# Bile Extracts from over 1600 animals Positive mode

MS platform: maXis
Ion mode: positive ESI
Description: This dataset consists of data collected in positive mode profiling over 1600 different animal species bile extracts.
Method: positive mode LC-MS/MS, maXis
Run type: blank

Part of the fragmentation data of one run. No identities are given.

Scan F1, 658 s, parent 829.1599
135.0050 | 7
158.9625 | 22
200.9484 | 5
203.0444 | 5
216.9215 | 18
218.0687 | 4
218.9224 | 5
226.9489 | 100
227.9489 | 9
270.9739 | 14
284.9687 | 5
294.9402 | 8
295.9973 | 7
321.0983 | 6
321.1458 | 7
352.8850 | 9
362.9275 | 10
372.2406 | 4
420.8786 | 5
421.1451 | 5
421.2382 | 30
422.1927 | 6
422.2238 | 13
423.2206 | 6
430.9012 | 5
488.8576 | 7
490.8955 | 5
650.5156 | 5

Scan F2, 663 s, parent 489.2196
146.9809 | 34
149.0149 | 4
158.9678 | 5
203.0427 | 15
216.9199 | 6
221.0528 | 21
226.9533 | 5
321.1454 | 52
322.1435 | 9
421.2284 | 100
422.2349 | 28
424.2480 | 4

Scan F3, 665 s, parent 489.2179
141.0920 | 5
146.9800 | 43
148.0337 | 4
149.0138 | 5
158.9649 | 15
176.0654 | 4
203.0410 | 10
204.0492 | 7
216.9214 | 4
218.9205 | 3
219.0670 | 3
221.0509 | 25
226.9362 | 5
281.1140 | 3
321.1385 | 48
322.1447 | 13
421.1254 | 8
421.2252 | 100
422.2345 | 37

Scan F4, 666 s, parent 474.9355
120.0903 | 6
132.9868 | 5
134.0155 | 26
134.9989 | 100
158.9695 | 8
202.9788 | 6
202.9946 | 7
204.0647 | 9
269.9883 | 5
270.9783 | 11
299.1277 | 4
414.2620 | 4
435.1112 | 4
473.3339 | 11

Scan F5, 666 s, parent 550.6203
153.1345 | 16
158.9619 | 5
210.0557 | 5
226.9405 | 8
298.3362 | 5
307.0533 | 5
421.2381 | 6
422.2234 | 8
485.2446 | 5
550.6214 | 100

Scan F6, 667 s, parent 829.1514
134.9746 | 5
135.0005 | 10
158.9630 | 26
176.0211 | 5
184.0752 | 8
200.9544 | 4
216.9187 | 11
218.9136 | 9
226.8626 | 5
226.8995 | 5
226.9478 | 100
227.9375 | 7
252.2798 | 4
265.9818 | 6
268.2718 | 4
269.9878 | 6
270.9773 | 21
312.0429 | 6
321.1323 | 7
352.8747 | 9
362.9290 | 8
363.9273 | 4
420.8792 | 8
421.1508 | 5
421.2304 | 55
422.1886 | 7
422.2247 | 15
430.9130 | 4

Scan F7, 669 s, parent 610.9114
134.0149 | 7
135.0002 | 100
158.9616 | 14
162.0492 | 6
200.9493 | 35
202.9813 | 9
203.9909 | 6
204.9864 | 6
226.9566 | 12
265.1113 | 4
270.9717 | 38
271.9763 | 10
272.9785 | 5
283.2599 | 32
284.2709 | 8
321.1206 | 7
377.2065 | 4
421.2203 | 23
422.2390 | 7
609.3406 | 12

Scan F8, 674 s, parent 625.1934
134.9997 | 9
143.9981 | 4
146.9809 | 9
149.0176 | 8
158.9603 | 11
176.0598 | 4
216.8956 | 6
216.9204 | 7
218.9153 | 8
221.0287 | 9
226.9468 | 23
243.9442 | 5
270.9427 | 4
270.9809 | 5
284.9876 | 5
301.1451 | 6
301.2234 | 4
321.1392 | 31
322.1431 | 6
413.9781 | 5
421.1463 | 6
421.2318 | 100
422.2310 | 26
433.9763 | 5
477.9805 | 5
540.0064 | 8
622.0269 | 51
623.0335 | 12

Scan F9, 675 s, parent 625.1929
134.9943 | 6
146.9704 | 13
148.0361 | 7
149.0159 | 6
158.9595 | 16
176.0606 | 14
203.0342 | 5
215.9676 | 5
216.9237 | 25
221.0525 | 8
226.9510 | 23
297.2683 | 7
311.2939 | 7
321.1456 | 25
413.9673 | 7
416.9601 | 6
421.1201 | 7
421.1596 | 9
421.2242 | 100
422.2360 | 21
423.2315 | 7
455.9672 | 5
478.9937 | 6
540.0119 | 13
558.0027 | 7
621.9088 | 5
622.0275 | 56
623.0256 | 14

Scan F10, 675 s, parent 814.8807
134.9855 | 4
135.0026 | 8
146.9786 | 8
158.9586 | 5
226.9473 | 18
241.0682 | 4
269.9921 | 4
270.9756 | 35
272.9915 | 3
321.1412 | 22
421.1474 | 7
421.2289 | 100
422.2372 | 6
474.9261 | 4

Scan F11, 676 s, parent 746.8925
135.0016 | 75
135.9992 | 8
146.9787 | 5
158.9570 | 13
172.0239 | 6
200.9448 | 18
202.9736 | 11
202.9978 | 5
226.9503 | 64
269.9728 | 6
269.9907 | 8
270.9774 | 100
271.9705 | 8
321.1382 | 12
336.9219 | 9
339.1615 | 4
340.0167 | 5
342.0498 | 5
357.1856 | 4
404.9120 | 5
406.9456 | 5
421.2298 | 73
422.2318 | 9
423.2407 | 5
440.3073 | 4
476.9262 | 5

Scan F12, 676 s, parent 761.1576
125.9998 | 4
135.0031 | 7
158.9663 | 19
172.0305 | 4
184.0744 | 23
200.9506 | 7
216.9222 | 18
218.9115 | 7
221.0374 | 5
226.9508 | 61
270.9705 | 18
287.9778 | 4
294.9174 | 5
299.0540 | 6
310.9835 | 4
312.0591 | 4
321.1484 | 9
322.9377 | 4
352.8828 | 7
420.0605 | 4
421.1490 | 11
421.2298 | 100
422.2288 | 13
445.0381 | 5

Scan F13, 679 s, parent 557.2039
131.0658 | 4
135.0009 | 8
136.0068 | 3
146.9819 | 32
148.0292 | 4
149.0192 | 8
158.9581 | 14
176.0601 | 4
178.1489 | 3
184.9793 | 4
203.0404 | 12
216.9260 | 8
218.9113 | 3
221.0506 | 22
226.9511 | 12
236.9398 | 7
285.0040 | 5
321.1408 | 46
322.1242 | 6
322.1432 | 7
421.1716 | 14
421.2295 | 100
422.1817 | 4
422.2321 | 28
423.2306 | 10

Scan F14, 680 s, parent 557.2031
146.9814 | 13
148.0362 | 5
158.9599 | 6
176.0686 | 5
203.0435 | 6
216.9197 | 7
217.0761 | 5
218.0621 | 4
218.9151 | 6
221.0419 | 10
226.9449 | 14
238.9100 | 5
270.9719 | 4
321.1448 | 42
322.1288 | 8
421.1156 | 6
421.2267 | 100
422.2341 | 16
423.2401 | 5
554.3976 | 3

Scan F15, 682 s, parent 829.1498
109.1028 | 4
134.0204 | 5
134.9907 | 5
146.9802 | 4
148.9818 | 6
158.9142 | 4
158.9666 | 25
162.0455 | 4
172.0342 | 4
216.9209 | 18
226.9481 | 100
270.9756 | 8
284.9518 | 4
286.9934 | 5
294.9398 | 6
301.9097 | 4
321.1315 | 4
352.8906 | 8
354.8985 | 6
362.9269 | 14
420.9237 | 4
421.1700 | 6
421.2307 | 36
422.1454 | 4
422.2084 | 9
423.2206 | 5
423.9060 | 5
430.9251 | 5

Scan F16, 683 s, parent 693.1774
134.0145 | 6
135.0065 | 8
146.9825 | 7
158.9376 | 5
158.9647 | 12
160.0409 | 5
176.0632 | 3
200.9566 | 5
203.0166 | 3
203.0455 | 4
216.9235 | 11
218.9150 | 7
221.0572 | 5
226.9496 | 25
270.9763 | 15
271.0463 | 3
321.1380 | 23
352.8999 | 7
362.9251 | 4
372.8949 | 3
421.1339 | 8
421.2303 | 100
422.1907 | 4
422.2368 | 33
423.0020 | 4
423.2314 | 5
539.9733 | 3

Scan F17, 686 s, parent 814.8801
134.9977 | 11
146.9777 | 7
158.9672 | 6
200.9467 | 4
221.0552 | 4
226.9515 | 10
270.9767 | 30
321.1398 | 15
421.2301 | 100
422.2368 | 3

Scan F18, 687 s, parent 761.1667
98.9877 | 5
134.0894 | 4
134.9973 | 5
158.9614 | 41
176.0591 | 8
184.0302 | 6
184.0716 | 46
200.9350 | 4
212.9969 | 4
216.9225 | 14
226.9507 | 56
269.9344 | 5
270.8958 | 5
270.9790 | 25
321.1391 | 11
351.0273 | 5
352.8833 | 5
354.9351 | 4
420.8664 | 5
421.2284 | 100
422.1955 | 6
422.2256 | 17
422.9782 | 4
423.2458 | 6
489.1371 | 5
559.5178 | 4

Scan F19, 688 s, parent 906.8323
135.0014 | 6
158.9656 | 10
226.9497 | 100
227.9552 | 6
270.9841 | 7
294.9403 | 17
362.9333 | 26
363.9279 | 5
406.9549 | 3
421.1771 | 6
421.2338 | 5
422.2347 | 3
430.9174 | 21
431.9189 | 4
463.1962 | 5
498.8242 | 5
498.8926 | 6
501.9166 | 4
511.9567 | 4
634.8627 | 4
635.0053 | 3
701.4159 | 3
793.4818 | 3

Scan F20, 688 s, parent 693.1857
134.9851 | 5
135.0025 | 11
146.9744 | 4
149.0106 | 4
158.0174 | 3
158.9608 | 17
198.9413 | 4
200.9414 | 4
202.9861 | 4
216.9248 | 8
218.9164 | 5
221.0581 | 6
226.9140 | 4
226.9523 | 30
270.9720 | 6
299.1635 | 3
321.1521 | 13
421.2314 | 100
422.2376 | 21
423.2319 | 4

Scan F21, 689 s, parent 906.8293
134.9779 | 5
134.9927 | 5
158.9608 | 17
162.0501 | 5
226.9498 | 100
227.9492 | 4
270.9836 | 7
283.2473 | 4
294.8922 | 4
294.9258 | 3
332.0049 | 4
362.9295 | 48
421.2345 | 8
430.9110 | 32
430.9649 | 4
434.0024 | 5
498.8929 | 6
498.9205 | 6
566.8104 | 3
566.8503 | 3

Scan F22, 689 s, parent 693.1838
135.0003 | 20
136.0056 | 4
146.9799 | 5
148.9843 | 4
162.0432 | 5
176.0773 | 4
216.9195 | 11
221.0536 | 14
226.9230 | 5
226.9534 | 27
270.9663 | 6
271.9830 | 6
286.9902 | 4
299.1794 | 4
321.1443 | 12
322.1290 | 3
351.1596 | 3
352.8914 | 4
355.0119 | 3
421.2293 | 100
422.2348 | 17
423.1805 | 5
423.2382 | 4

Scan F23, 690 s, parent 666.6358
135.0040 | 11
158.9585 | 8
176.0694 | 4
200.9567 | 6
226.9155 | 5
226.9489 | 32
256.9137 | 5
256.9571 | 9
267.1508 | 8
270.9643 | 6
283.2599 | 7
294.9239 | 6
311.1900 | 5
311.2188 | 5
311.2903 | 100
312.2958 | 35
324.0029 | 4
324.0396 | 4
327.1953 | 4
328.2284 | 4
362.9380 | 4
377.1973 | 6
421.2163 | 12
422.2476 | 4
663.7186 | 4
666.6357 | 17

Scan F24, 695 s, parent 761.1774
134.9979 | 18
158.9653 | 20
184.0449 | 13
184.0728 | 49
185.0786 | 9
226.9083 | 8
226.9505 | 76
227.9537 | 7
270.9702 | 21
284.9650 | 5
286.9790 | 6
290.0085 | 5
294.9113 | 5
321.1404 | 13
352.8971 | 6
362.9294 | 10
392.8619 | 5
421.1718 | 17
421.2309 | 100
422.1960 | 8
422.2364 | 31
423.2032 | 5
515.8948 | 5

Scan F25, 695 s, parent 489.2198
146.9564 | 5
146.9790 | 32
148.0334 | 4
149.0199 | 5
158.9618 | 5
160.0360 | 3
176.0768 | 3
203.0430 | 10
216.9281 | 6
217.0857 | 3
218.0882 | 3
218.9933 | 3
221.0520 | 29
321.1408 | 44
322.1425 | 7
421.2311 | 100
422.2291 | 14
423.2515 | 4

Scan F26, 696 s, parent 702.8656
158.9594 | 21
162.0431 | 4
226.8958 | 3
226.9492 | 100
227.9528 | 4
294.9424 | 7
362.9285 | 11
421.2248 | 5

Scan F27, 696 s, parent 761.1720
134.9987 | 13
136.0126 | 5
146.9778 | 6
147.0380 | 4
149.0178 | 12
158.9348 | 13
158.9625 | 27
184.0698 | 36
200.9571 | 6
203.0525 | 5
216.9102 | 13
221.0612 | 8
226.9502 | 81
249.0691 | 5
270.9784 | 16
282.9716 | 6
285.9715 | 4
288.0298 | 4
311.2924 | 4
321.1359 | 15
344.9240 | 5
421.1685 | 9
421.2319 | 100
422.1972 | 7
422.2285 | 22
425.0150 | 4

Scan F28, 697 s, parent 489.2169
135.0015 | 6
146.9803 | 30
148.9985 | 4
203.0396 | 10
216.9285 | 5
221.0276 | 3
221.0535 | 22
222.0428 | 3
321.1388 | 41
322.1425 | 5
421.1548 | 6
421.2261 | 100
422.1955 | 6
422.2377 | 16
423.2330 | 4

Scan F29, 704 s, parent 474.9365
132.9916 | 6
134.0151 | 13
134.9418 | 11
135.0004 | 100
137.0016 | 6
162.0573 | 6
202.9759 | 6
204.0566 | 7
270.8063 | 5
270.9793 | 16
473.2690 | 7
473.3271 | 6
473.3573 | 5

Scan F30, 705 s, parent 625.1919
134.9996 | 7
158.9603 | 10
176.0597 | 4
203.0530 | 5
216.9201 | 8
221.0490 | 7
226.9468 | 16
284.9904 | 6
285.9969 | 4
287.9683 | 6
321.1441 | 22
322.1382 | 5
421.1009 | 5
421.1384 | 6
421.2256 | 100
422.0698 | 4
422.2306 | 38
455.9711 | 5
475.9922 | 4
477.9945 | 5
539.9600 | 5
539.9930 | 7
541.0165 | 5
558.0194 | 5
621.9673 | 14
622.0336 | 29
623.0309 | 15
623.2946 | 5

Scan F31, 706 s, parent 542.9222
132.9834 | 5
135.0003 | 100
158.9635 | 8
183.0885 | 4
200.9472 | 15
202.9893 | 9
204.0641 | 4
226.9501 | 7
270.9731 | 17
407.2184 | 4

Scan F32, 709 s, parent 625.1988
135.0013 | 15
146.9854 | 7
151.0225 | 6
158.9641 | 25
162.0435 | 5
176.0696 | 6
203.0492 | 8
216.9163 | 10
221.0279 | 4
221.0505 | 10
226.9502 | 21
236.9153 | 6
270.9705 | 4
288.0805 | 5
290.0084 | 4
321.1424 | 22
322.1364 | 5
421.2295 | 100
422.1851 | 6
422.2334 | 38
475.9611 | 5
477.9832 | 5
540.0170 | 19
540.9816 | 5
622.0271 | 50
623.0138 | 10
623.0479 | 10
623.3660 | 7

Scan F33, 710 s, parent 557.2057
134.0184 | 7
134.9775 | 5
135.0006 | 14
146.9781 | 36
158.9596 | 5
176.0678 | 9
203.0405 | 5
216.9226 | 9
217.0808 | 5
218.0761 | 6
221.0552 | 16
226.9494 | 5
240.0370 | 4
321.0989 | 13
321.1424 | 30
322.1425 | 18
421.2323 | 100
422.1903 | 8
422.2364 | 46
423.2308 | 5
423.2534 | 9

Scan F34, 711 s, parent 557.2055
120.0016 | 3
135.0039 | 4
146.9637 | 9
146.9823 | 6
149.0113 | 7
158.9639 | 5
176.0634 | 6
184.9605 | 3
200.9456 | 5
203.0466 | 13
204.0490 | 4
216.9172 | 8
218.9214 | 4
221.0513 | 10
226.9504 | 7
236.9313 | 4
262.0808 | 3
270.9327 | 3
284.0196 | 3
284.9889 | 4
321.1401 | 40
322.1499 | 5
421.1254 | 5
421.2319 | 100
422.1911 | 10
422.2343 | 18
424.2413 | 4
426.3727 | 4

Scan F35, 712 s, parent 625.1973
135.0002 | 8
146.9758 | 8
149.0130 | 5
158.9622 | 21
200.9518 | 5
216.9207 | 5
218.9149 | 3
221.0488 | 10
226.9500 | 19
229.1365 | 4
270.9752 | 5
297.1317 | 4
321.1455 | 22
324.9177 | 4
351.9648 | 4
393.9503 | 4
393.9796 | 4
415.9662 | 4
421.2277 | 100
422.2322 | 20
455.9816 | 5
475.9770 | 5
539.9562 | 5
539.9991 | 9
621.9426 | 4
622.0317 | 44
622.9116 | 4
623.0276 | 8

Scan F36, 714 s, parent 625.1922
134.9955 | 18
146.9802 | 10
148.0376 | 6
149.0187 | 11
158.9627 | 20
176.0605 | 11
203.0239 | 5
216.9162 | 13
226.9323 | 10
226.9558 | 22
229.1384 | 5
270.9828 | 8
321.1335 | 25
322.1081 | 6
322.1448 | 5
421.1223 | 7
421.1644 | 12
421.2288 | 100
422.2340 | 25
423.2060 | 8
423.2429 | 8
475.9996 | 5
477.9710 | 6
539.9561 | 6
621.9648 | 11
622.0294 | 27
622.8627 | 5
623.0282 | 8

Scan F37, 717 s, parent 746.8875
135.0003 | 43
158.9639 | 7
194.9825 | 5
200.9528 | 39
202.9753 | 5
208.9955 | 5
216.9341 | 6
221.0546 | 6
226.9499 | 63
264.0249 | 5
269.9861 | 24
270.9005 | 9
270.9756 | 100
271.9826 | 6
321.1410 | 15
336.8810 | 6
336.9245 | 9
357.0908 | 5
362.9279 | 6
404.9169 | 6
405.0627 | 5
406.9572 | 6
414.2756 | 5
421.1679 | 17
421.2280 | 49
422.2353 | 12
561.1423 | 6
744.6218 | 6

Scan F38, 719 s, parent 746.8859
134.0233 | 8
135.0019 | 46
158.9594 | 12
162.0373 | 7
176.0644 | 9
200.9490 | 29
202.9905 | 9
226.9482 | 36
229.0846 | 5
269.9898 | 12
270.9769 | 100
271.9506 | 10
271.9818 | 14
284.9911 | 7
294.9204 | 6
320.2422 | 5
321.0087 | 5
321.1452 | 10
322.1331 | 7
336.9264 | 6
336.9794 | 5
342.0469 | 5
404.8945 | 5
421.1388 | 6
421.1809 | 16
421.2233 | 46
422.2289 | 13
543.0106 | 7

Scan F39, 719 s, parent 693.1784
135.0063 | 6
146.9801 | 4
149.0185 | 4
158.9618 | 11
176.0696 | 3
200.9504 | 8
203.0425 | 5
216.9165 | 8
217.0689 | 4
221.0351 | 3
221.0615 | 3
226.9499 | 12
270.9755 | 17
284.9383 | 4
284.9974 | 5
299.1542 | 5
304.9750 | 3
311.2712 | 4
321.1362 | 17
322.1338 | 5
350.9696 | 5
351.0055 | 3
354.8874 | 4
374.2328 | 3
421.1094 | 4
421.2289 | 100
422.2345 | 15
423.2450 | 5

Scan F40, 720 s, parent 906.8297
134.9991 | 3
158.9604 | 8
162.0454 | 3
226.9505 | 100
270.9711 | 5
294.9410 | 12
298.0281 | 4
362.9212 | 23
421.2237 | 6
430.9098 | 28
431.9009 | 3
498.9031 | 6
566.8892 | 3

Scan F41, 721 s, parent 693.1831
134.0185 | 3
135.0066 | 8
136.0036 | 4
146.9807 | 5
149.0152 | 5
158.9601 | 6
176.0679 | 5
200.9500 | 7
216.9207 | 15
221.0535 | 3
226.9473 | 28
238.9307 | 3
270.9781 | 8
282.8902 | 4
284.9891 | 3
287.9732 | 4
299.1793 | 4
311.2501 | 4
321.1405 | 19
322.1385 | 6
350.9697 | 4
362.9001 | 3
377.0505 | 3
419.0409 | 3
421.2270 | 100
422.2337 | 18
430.9258 | 4
473.0164 | 4

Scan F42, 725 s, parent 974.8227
146.9856 | 7
156.9929 | 5
158.9644 | 20
216.9206 | 7
226.9498 | 100
228.9571 | 5
243.9404 | 8
270.9805 | 10
294.9343 | 29
316.2563 | 4
321.1412 | 4
362.8675 | 5
362.9267 | 64
363.9189 | 7
367.2460 | 5
392.8867 | 4
421.2219 | 15
430.8101 | 5
430.8484 | 8
430.9094 | 47
494.9813 | 4
498.9049 | 21
499.9057 | 4
528.8638 | 4
566.8727 | 6
573.8342 | 4
808.5781 | 5
846.7057 | 4

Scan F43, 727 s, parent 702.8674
158.9635 | 25
200.9533 | 3
226.9481 | 100
294.9416 | 5
362.9193 | 11
430.9002 | 4

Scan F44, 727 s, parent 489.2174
99.0843 | 7
134.9800 | 6
134.9984 | 9
146.9814 | 40
158.9286 | 7
158.9608 | 33
203.0168 | 6
203.0398 | 7
211.0970 | 6
216.9208 | 15
218.9170 | 21
221.0475 | 43
226.9475 | 26
272.9993 | 6
289.2656 | 6
321.1411 | 60
322.1443 | 16
323.1559 | 7
421.2285 | 100
422.2274 | 14
423.2445 | 6

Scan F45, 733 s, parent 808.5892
146.9807 | 100
158.9625 | 16
164.9905 | 10
184.0700 | 16
200.9489 | 19
207.9980 | 25
226.9506 | 36
267.2734 | 4
294.9383 | 5
331.9005 | 4
336.9174 | 8
362.9274 | 8
404.9200 | 5
430.9118 | 8
603.5350 | 16
604.5297 | 5
605.5438 | 14
625.5184 | 28
626.5206 | 16
626.5785 | 8
627.5319 | 15
628.5318 | 7
749.5091 | 28
750.5212 | 13
750.5656 | 9
751.5237 | 18
752.5372 | 5
808.5840 | 24

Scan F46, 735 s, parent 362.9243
157.1038 | 3
158.9102 | 3
158.9406 | 16
158.9631 | 100
160.9638 | 3
226.9115 | 5
226.9488 | 33
361.1978 | 4

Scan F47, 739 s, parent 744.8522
146.9810 | 7
158.9669 | 23
184.0696 | 7
200.8955 | 12
200.9515 | 100
226.9491 | 26
237.0771 | 6
268.9464 | 8
272.0234 | 5
336.9254 | 36
362.8966 | 8
377.2003 | 6
421.2247 | 21
430.8845 | 9
430.9205 | 5
446.8038 | 5
472.8937 | 6

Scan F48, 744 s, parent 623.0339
204.9739 | 4
287.9470 | 5
289.9400 | 6
290.9307 | 4
291.9426 | 5
292.9233 | 3
309.9511 | 4
331.9550 | 12
351.9662 | 9
352.9418 | 5
353.9614 | 5
354.9393 | 4
371.9754 | 4
373.9683 | 4
393.9720 | 20
413.9777 | 12
415.9724 | 12
455.9856 | 15
456.9859 | 3
457.9831 | 6
475.9959 | 20
477.9900 | 37
478.9805 | 7
539.9020 | 5
540.0062 | 100
541.0269 | 7
558.0154 | 33
623.0339 | 83

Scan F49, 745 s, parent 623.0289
204.9728 | 5
269.9326 | 4
274.9321 | 7
287.9418 | 7
289.9373 | 7
290.9194 | 4
291.9385 | 8
329.9597 | 6
331.9519 | 13
351.9538 | 9
353.9634 | 5
393.9680 | 18
394.9781 | 4
395.9669 | 8
413.9763 | 16
415.9737 | 18
455.9330 | 5
455.9884 | 22
457.9770 | 5
475.9382 | 5
475.9858 | 22
477.9872 | 46
478.9847 | 8
540.0056 | 100
541.0134 | 8
558.0135 | 34
559.0281 | 5
623.0317 | 92

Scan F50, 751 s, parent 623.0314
125.9903 | 4
269.9403 | 7
274.9313 | 4
287.9475 | 6
289.9488 | 5
290.9286 | 6
329.9548 | 4
331.9537 | 15
333.9427 | 4
351.9539 | 7
353.9538 | 6
373.9615 | 5
393.9686 | 17
395.9639 | 4
413.9765 | 17
415.9769 | 18
416.9601 | 4
455.9901 | 17
457.9819 | 6
475.9887 | 20
477.9866 | 42
478.9783 | 6
540.0076 | 100
541.0084 | 12
557.9383 | 5
558.0171 | 32
559.0241 | 4
623.0340 | 90

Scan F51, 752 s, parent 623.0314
125.9910 | 4
245.9389 | 5
287.9385 | 4
289.9411 | 5
290.9180 | 4
291.9337 | 5
309.9498 | 3
331.9557 | 10
349.9598 | 5
351.9586 | 8
353.9576 | 5
354.9400 | 4
373.9589 | 5
393.9711 | 25
395.9680 | 3
413.9698 | 17
414.9592 | 4
415.9753 | 11
455.9829 | 19
457.9819 | 8
475.9955 | 25
477.9899 | 45
478.9820 | 6
540.0065 | 100
541.0052 | 14
558.0158 | 29
559.0266 | 4
623.0307 | 91
